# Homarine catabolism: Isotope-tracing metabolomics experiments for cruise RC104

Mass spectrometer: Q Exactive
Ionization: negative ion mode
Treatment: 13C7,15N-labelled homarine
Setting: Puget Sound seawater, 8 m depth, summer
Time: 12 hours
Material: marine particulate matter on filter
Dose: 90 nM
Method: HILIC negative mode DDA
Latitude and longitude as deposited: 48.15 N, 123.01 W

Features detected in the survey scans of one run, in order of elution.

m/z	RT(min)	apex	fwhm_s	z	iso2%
190.9741	9.32	4.0e4	33	-	-
192.9717	9.32	1.9e4	41	-	-
174.9734	9.32	1.3e4	13	-	-
106.9424	9.32	1.2e4	11	-	-
191.9747	9.34	2.2e4	41	-	-
206.9516	9.34	1.8e4	22	-	-
310.6742	9.34	1.5e4	7	-	-
115.0024	9.34	1.2e4	8	-	-
134.9807	9.37	6.1e4	36	-	-
61.0361	9.37	5.2e4	15	-	-
151.0601	9.37	5.0e4	14	-	-
90.9322	9.37	2.0e4	78	-	-
133.9839	9.39	4.8e4	48	-	-
300.6842	9.39	3.4e4	15	-	-
146.0349	9.39	2.2e4	11	-	-
135.0552	9.39	1.6e4	12	-	-
160.9533	9.39	1.5e4	15	-	-
68.0129	9.41	6.2e4	22	-	-
119.0239	9.41	1.9e4	9	-	-
101.0343	9.41	1.8e4	9	-	-
165.0771	9.41	1.8e4	21	-	-
101.0231	9.41	1.5e4	16	-	-
166.0612	9.41	1.4e4	8	-	-
136.0505	9.43	7.9e4	14	-	-
141.0003	9.43	7.3e4	41	-	-
150.0662	9.43	6.3e4	14	-	-
111.0551	9.43	5.8e4	15	-	-
86.0234	9.43	5.6e4	14	-	-
159.0665	9.43	5.6e4	11	-	-
186.0776	9.43	4.1e4	12	-	-
61.0358	9.43	4.0e4	59	-	-
212.1314	9.43	3.9e4	47	-	-
175.0616	9.43	3.6e4	15	-	-
108.0554	9.43	2.5e4	13	-	-
285.7075	9.43	2.2e4	5	-	-
173.0460	9.43	2.0e4	8	-	-
127.0501	9.43	1.7e4	15	-	-
112.0391	9.43	1.5e4	15	-	-
212.3615	9.43	1.4e4	17	-	-
105.0445	9.45	8.7e4	14	-	-
134.0348	9.45	7.7e4	14	-	-
130.0399	9.45	6.7e4	11	-	-
252.7360	9.45	6.5e4	8	-	-
110.0347	9.45	5.8e4	14	-	-
157.0510	9.45	5.8e4	19	-	-
99.0187	9.45	5.8e4	26	-	-
163.0616	9.45	5.6e4	14	-	-
107.0238	9.45	5.0e4	22	-	-
248.7407	9.45	4.5e4	14	-	-
93.0080	9.45	4.5e4	14	-	-
241.7575	9.45	4.3e4	11	-	-
138.0661	9.45	3.5e4	12	-	-
121.0395	9.45	3.5e4	17	-	-
163.8955	9.45	3.4e4	22	-	-
144.0556	9.45	3.2e4	14	-	-
239.7600	9.45	2.9e4	12	-	-
94.9124	9.45	2.6e4	15	-	-
100.0391	9.45	2.6e4	59	-	-
158.0462	9.45	1.6e4	9	-	-
210.0777	9.45	1.4e4	10	-	-
133.0396	9.45	1.3e4	6	-	-
282.0841	9.45	1.2e4	16	-	-
250.7385	9.47	8.3e4	12	-	-
257.7333	9.47	8.3e4	13	-	-
162.0663	9.47	4.4e4	14	-	-
96.0554	9.47	4.2e4	11	-	-
108.0190	9.47	4.2e4	14	-	-
189.0773	9.47	3.8e4	10	-	-
149.0458	9.47	3.3e4	19	-	-
243.7548	9.47	3.1e4	9	-	-
134.0712	9.47	3.1e4	14	-	-
262.7280	9.47	3.0e4	12	-	-
161.0459	9.47	2.9e4	10	-	-
254.7338	9.47	2.8e4	7	-	-
90.0084	9.47	2.8e4	9	-	-
123.9008	9.47	2.5e4	30	-	-
160.0506	9.47	2.4e4	7	-	-
160.0618	9.47	2.4e4	12	-	-
138.0297	9.47	2.3e4	11	-	-
187.0617	9.47	2.1e4	15	-	-
190.0725	9.47	2.0e4	17	-	-
161.0823	9.47	1.8e4	30	-	-
201.0772	9.47	1.6e4	12	-	-
139.0501	9.47	1.5e4	9	-	-
184.0620	9.47	1.5e4	17	-	-
162.8399	9.47	1.4e4	10	-	-
135.0664	9.47	1.4e4	10	-	-
95.0601	9.47	1.3e4	8	-	-
180.8117	9.49	4.2e4	21	-	-
255.7354	9.49	4.1e4	12	-	-
258.7327	9.49	4.0e4	15	-	-
261.7289	9.49	3.1e4	16	-	-
125.8989	9.49	1.8e4	10	-	-
190.9421	9.49	1.6e4	12	-	-
259.7312	9.51	8.0e4	12	-	-
95.0237	9.51	6.3e4	15	-	-
66.0084	9.51	5.4e4	6	-	-
260.7302	9.51	3.8e4	13	-	-
121.0282	9.51	3.1e4	10	-	-
69.0081	9.51	2.7e4	8	-	-
104.0241	9.51	1.8e4	10	-	-
256.7348	9.51	1.8e4	11	-	-
132.9513	9.51	1.8e4	5	-	-
67.0288	9.51	1.8e4	8	-	-
61.0201	9.51	1.6e4	36	-	-
188.0920	9.51	1.5e4	11	-	-
206.1623	9.51	1.5e4	21	-	-
215.0820	9.51	1.3e4	11	-	-
296.6886	9.53	3.2e4	10	-	-
152.9467	9.53	2.5e4	24	-	-
300.6845	9.53	1.6e4	7	-	-
208.7857	9.55	5.3e4	12	-	-
213.7833	9.55	5.0e4	20	-	-
204.7909	9.57	8.7e4	16	-	-
211.2790	9.57	5.0e4	22	-	-
215.7806	9.57	4.9e4	15	-	-
211.7857	9.57	3.7e4	19	-	-
212.0179	9.57	3.4e4	31	-	-
226.8791	9.57	3.0e4	14	-	-
212.7850	9.57	2.0e4	17	-	-
182.8097	9.57	1.9e4	9	-	-
171.8305	9.57	1.4e4	6	-	-
151.9502	9.57	1.4e4	25	-	-
123.6559	9.57	1.1e4	9	-	-
152.9146	9.57	1.1e4	9	-	-
150.9493	9.60	4.9e4	14	-	-
61.0055	9.60	1.6e4	14	-	-
61.0099	9.60	1.4e4	24	-	-
173.8281	9.60	1.3e4	7	-	-
231.9337	9.60	1.2e4	11	-	-
311.1686	9.60	1.2e4	6	-	-
228.8769	9.61	3.4e4	10	-	-
212.1321	9.61	3.2e4	24	-	-
63.9912	9.61	2.0e4	19	-	-
65.0132	9.63	8.5e4	6	-	-
133.0508	9.63	7.8e4	7	-	-
163.0615	9.63	7.6e4	7	-	-
171.0666	9.63	7.0e4	25	-	-
122.0347	9.63	6.8e4	7	-	-
147.0665	9.63	5.6e4	11	-	-
124.0504	9.63	5.2e4	6	-	-
159.0666	9.63	4.4e4	11	-	-
65.9972	9.63	4.0e4	4	-	-
214.7826	9.63	3.9e4	13	-	-
173.0824	9.63	3.2e4	18	-	-
125.0344	9.63	3.2e4	20	-	-
177.0772	9.63	3.1e4	16	-	-
90.0084	9.63	3.0e4	6	-	-
216.7800	9.63	3.0e4	9	-	-
160.0506	9.63	2.7e4	6	-	-
172.0619	9.63	2.5e4	20	-	-
152.0455	9.63	2.5e4	4	-	-
108.0554	9.63	2.4e4	5	-	-
118.0034	9.63	2.2e4	15	-	-
123.0188	9.63	2.0e4	21	-	-
170.9126	9.66	3.2e4	6	-	-
203.8549	9.66	2.8e4	16	-	-
180.8128	9.66	2.3e4	10	-	-
252.7391	9.66	2.0e4	14	-	-
96.9530	9.66	1.7e4	5	-	-
254.7370	9.66	1.6e4	9	-	-
203.9020	9.66	1.4e4	20	-	-
155.8646	9.66	1.3e4	9	-	-
115.0029	9.66	1.2e4	11	-	-
138.8745	9.67	6.9e4	16	-	-
171.8301	9.67	3.2e4	22	-	-
140.8714	9.67	2.8e4	29	-	-
208.7888	9.67	2.4e4	18	-	-
161.8415	9.67	1.6e4	12	-	-
199.8598	9.70	6.8e4	16	-	-
136.8905	9.70	4.2e4	42	-	-
116.8923	9.70	2.4e4	25	-	-
132.9518	9.70	2.1e4	24	-	-
135.8936	9.70	1.7e4	50	-	-
153.8676	9.70	1.6e4	56	-	-
264.7365	9.70	1.4e4	9	-	-
101.0343	9.70	1.4e4	23	-	-
262.7382	9.70	1.3e4	6	-	-
201.8578	9.72	8.2e4	19	1	-
156.8724	9.72	2.5e4	20	-	-
136.8763	9.74	7.7e4	32	-	-
218.7883	9.74	5.4e4	20	-	-
220.7860	9.74	5.1e4	15	-	-
164.8384	9.74	3.4e4	10	-	-
216.7906	9.74	3.1e4	11	-	-
175.8392	9.74	2.3e4	4	-	-
119.0238	9.74	1.7e4	19	-	-
166.9270	9.74	1.5e4	40	-	-
61.0071	9.74	1.4e4	38	-	-
158.8696	9.77	1.3e4	29	-	-
180.8587	9.77	1.3e4	11	-	-
150.9175	9.77	1.2e4	15	-	-
136.8620	9.79	8.0e4	54	-	-
171.8311	9.79	5.2e4	22	-	-
186.9239	9.79	3.6e4	18	-	-
206.7912	9.79	2.0e4	13	-	-
222.7837	9.79	1.7e4	14	-	-
328.1683	9.79	1.1e4	10	-	-
211.2784	9.80	3.9e4	6	-	-
136.8606	9.80	2.7e4	48	-	-
154.0863	9.80	2.5e4	9	-	-
138.8588	9.80	1.6e4	24	-	-
212.1233	9.80	1.4e4	24	-	-
157.8620	9.80	1.2e4	15	-	-
202.0727	9.80	1.2e4	8	-	-
96.9207	9.82	3.9e4	11	-	-
175.8392	9.82	3.2e4	21	-	-
174.8276	9.82	1.8e4	20	-	-
154.8745	9.85	2.8e4	34	-	-
152.0454	9.85	1.9e4	10	-	-
172.0619	9.85	1.2e4	17	-	-
133.0589	9.85	1.1e4	6	-	-
138.8744	9.86	5.9e4	24	-	-
114.8943	9.86	2.8e4	29	-	-
76.9576	9.86	2.4e4	16	-	-
180.0657	9.86	1.9e4	13	-	-
178.8329	9.88	4.5e4	20	-	-
228.9038	9.91	1.6e4	21	-	-
168.8312	9.91	1.3e4	26	-	-
141.0657	9.91	1.2e4	8	-	-
164.8384	9.93	7.1e4	12	-	-
131.0350	9.93	4.7e4	8	-	-
253.0925	9.93	4.1e4	15	-	-
111.0187	9.93	2.5e4	16	-	-
291.0664	9.93	2.3e4	15	-	-
270.7589	9.93	1.9e4	21	-	-
128.9980	9.93	1.6e4	10	-	-
173.0460	9.93	1.5e4	12	-	-
116.0021	9.95	2.6e4	8	-	-
177.8364	9.95	2.4e4	19	-	-
168.8837	9.95	1.8e4	44	-	-
282.7708	9.95	1.4e4	9	-	-
166.8322	9.97	6.5e4	6	-	-
289.0695	9.97	5.7e4	16	-	-
193.8147	9.97	5.4e4	15	-	-
172.9570	9.97	1.9e4	12	-	-
61.0258	9.97	1.9e4	11	-	-
215.0821	9.97	1.6e4	7	-	-
172.0274	9.97	1.5e4	12	-	-
192.8735	9.97	1.3e4	13	-	-
113.0343	9.97	1.2e4	16	-	-
215.0321	9.99	1.6e4	22	-	-
100.0027	9.99	1.2e4	6	-	-
96.9207	10.01	5.8e4	14	-	-
208.9340	10.01	5.6e4	47	-	-
61.0360	10.01	3.5e4	24	-	-
210.9311	10.03	3.0e4	32	-	-
196.0641	10.03	2.1e4	36	-	-
225.8121	10.03	1.8e4	22	-	-
244.0823	10.03	1.7e4	9	-	-
130.9950	10.03	1.4e4	9	-	-
312.9082	10.05	3.7e4	35	-	-
169.8342	10.05	2.3e4	11	-	-
61.0201	10.05	1.6e4	26	-	-
212.9474	10.07	1.6e4	23	-	-
186.8903	10.07	1.5e4	25	-	-
146.0964	10.07	1.3e4	15	-	-
258.9209	10.09	2.1e4	46	-	-
174.8280	10.09	1.6e4	14	-	-
170.8808	10.09	1.5e4	35	-	-
204.8247	10.09	1.1e4	8	-	-
330.9186	10.11	3.2e4	25	-	-
313.9082	10.11	1.3e4	8	-	-
171.1382	10.11	1.2e4	6	-	-
116.0026	10.13	4.2e4	13	-	-
286.9117	10.13	1.3e4	20	-	-
216.0984	10.16	4.8e4	43	-	-
159.0664	10.16	4.0e4	9	-	-
252.9413	10.16	3.4e4	36	-	-
161.0823	10.16	1.4e4	34	-	-
187.0967	10.16	1.3e4	20	-	-
212.0254	10.16	1.2e4	7	-	-
171.0667	10.18	4.7e4	7	-	-
146.0713	10.18	3.4e4	24	-	-
254.9383	10.18	1.9e4	14	-	-
165.0771	10.18	1.9e4	6	-	-
93.0164	10.18	1.7e4	7	-	-
123.6804	10.18	1.3e4	32	-	-
207.8460	10.18	1.2e4	6	-	-
214.9364	10.20	4.0e4	15	-	-
154.9929	10.20	3.5e4	15	-	-
211.2788	10.20	3.2e4	26	-	-
117.9997	10.20	2.5e4	21	-	-
212.0173	10.20	2.3e4	59	-	-
473.2823	10.20	1.4e4	12	-	-
61.0171	10.22	6.3e4	7	-	-
197.9573	10.22	1.6e4	13	-	-
96.7223	10.22	1.4e4	10	-	-
228.0695	10.22	1.3e4	20	-	-
130.8603	10.22	1.3e4	16	-	-
246.0569	10.23	8.0e4	65	-	-
212.9392	10.23	6.3e4	13	-	-
135.8829	10.23	3.2e4	64	-	-
96.9531	10.23	3.1e4	7	-	-
160.9050	10.23	2.4e4	36	-	-
101.0231	10.23	1.6e4	19	-	-
61.0039	10.23	1.5e4	26	-	-
202.8274	10.23	1.2e4	8	-	-
128.8638	10.23	1.1e4	14	-	-
133.0507	10.25	6.1e4	11	-	-
159.0666	10.25	3.7e4	7	-	-
96.0554	10.25	3.0e4	16	-	-
314.9052	10.25	2.3e4	16	-	-
146.0349	10.25	1.7e4	16	-	-
160.0506	10.25	1.6e4	34	-	-
332.9157	10.25	1.6e4	20	-	-
76.9576	10.25	1.5e4	10	-	-
140.0454	10.25	1.4e4	14	-	-
128.9178	10.25	1.2e4	13	-	-
215.0093	10.27	6.7e4	288	-	-
198.9536	10.27	5.4e4	49	-	-
110.8977	10.27	3.1e4	30	-	-
97.9727	10.27	2.1e4	61	-	-
96.9208	10.29	7.5e4	16	-	-
61.0361	10.29	3.9e4	26	-	-
106.9214	10.29	2.1e4	29	-	-
195.9755	10.29	2.1e4	27	-	-
183.9508	10.29	1.6e4	27	-	-
185.9488	10.29	1.5e4	34	-	-
190.0725	10.29	1.3e4	19	-	-
118.9505	10.29	1.3e4	13	-	-
127.0501	10.32	6.8e4	18	-	-
140.9747	10.32	5.9e4	27	-	-
108.9007	10.32	4.2e4	57	-	-
96.9528	10.32	2.8e4	9	-	-
123.6572	10.32	1.3e4	17	-	-
87.9713	10.34	8.0e4	28	-	-
89.9684	10.34	6.7e4	24	-	-
66.0084	10.34	3.2e4	15	-	-
189.0774	10.34	3.1e4	12	-	-
196.0640	10.34	1.9e4	9	-	-
61.0034	10.34	1.6e4	35	-	-
193.9784	10.34	1.3e4	33	-	-
122.0348	10.36	8.5e4	14	-	-
130.0399	10.36	8.5e4	12	-	-
118.0398	10.36	8.2e4	10	-	-
171.0667	10.36	7.9e4	9	-	-
163.0616	10.36	7.4e4	21	-	-
136.0504	10.36	7.3e4	13	-	-
121.0507	10.36	7.2e4	13	-	-
61.0166	10.36	7.0e4	4	-	-
157.0510	10.36	6.7e4	14	-	-
107.0238	10.36	6.2e4	15	-	-
159.0665	10.36	5.4e4	9	-	-
68.0129	10.36	5.4e4	13	-	-
93.0081	10.36	5.3e4	9	-	-
110.0347	10.36	5.1e4	13	-	-
144.0556	10.36	4.6e4	8	-	-
124.0504	10.36	4.5e4	25	-	-
186.0777	10.36	4.4e4	13	-	-
150.0662	10.36	4.1e4	26	-	-
98.0234	10.36	4.1e4	31	-	-
90.0084	10.36	4.1e4	11	-	-
162.0662	10.36	3.6e4	8	-	-
175.0616	10.36	3.3e4	30	-	-
116.0241	10.36	3.1e4	17	-	-
65.9972	10.36	3.0e4	12	-	-
133.0396	10.36	3.0e4	23	-	-
108.0190	10.36	2.9e4	25	-	-
198.0778	10.36	2.9e4	9	-	-
144.9688	10.36	2.5e4	16	-	-
119.0238	10.36	2.5e4	24	-	-
161.0459	10.36	2.4e4	9	-	-
96.0078	10.36	2.3e4	29	-	-
202.0727	10.36	2.2e4	21	-	-
123.0188	10.36	2.0e4	12	-	-
80.0241	10.36	1.9e4	13	-	-
108.9185	10.36	1.9e4	25	-	-
138.0297	10.36	1.5e4	14	-	-
150.0298	10.36	1.5e4	11	-	-
200.0934	10.36	1.4e4	14	-	-
104.0241	10.36	1.1e4	16	-	-
120.0191	10.38	1.6e4	19	-	-
172.8312	10.38	1.4e4	8	-	-
139.0502	10.38	1.4e4	14	-	-
250.0485	10.41	5.3e4	45	-	-
123.9481	10.41	3.2e4	26	-	-
115.9197	10.41	2.1e4	48	-	-
130.0498	10.41	2.1e4	36	-	-
135.0287	10.42	5.8e4	45	-	-
172.0619	10.42	2.5e4	24	-	-
173.0823	10.42	2.3e4	28	-	-
138.0661	10.42	2.0e4	34	-	-
152.0455	10.42	2.0e4	25	-	-
89.0132	10.42	1.7e4	26	-	-
216.0884	10.42	1.6e4	14	-	-
108.0555	10.42	1.3e4	5	-	-
129.0545	10.42	1.2e4	14	-	-
113.9226	10.44	8.4e4	35	-	-
117.9997	10.44	4.0e4	32	-	-
166.8339	10.44	3.1e4	13	-	-
125.9451	10.44	3.0e4	37	-	-
84.0190	10.44	2.3e4	12	-	-
168.8837	10.44	2.0e4	42	-	-
61.0258	10.44	1.6e4	28	-	-
113.0344	10.44	1.2e4	14	-	-
142.9718	10.47	6.7e4	25	-	-
63.9913	10.47	6.6e4	49	-	-
134.0712	10.47	3.0e4	8	-	-
96.9531	10.47	2.8e4	11	-	-
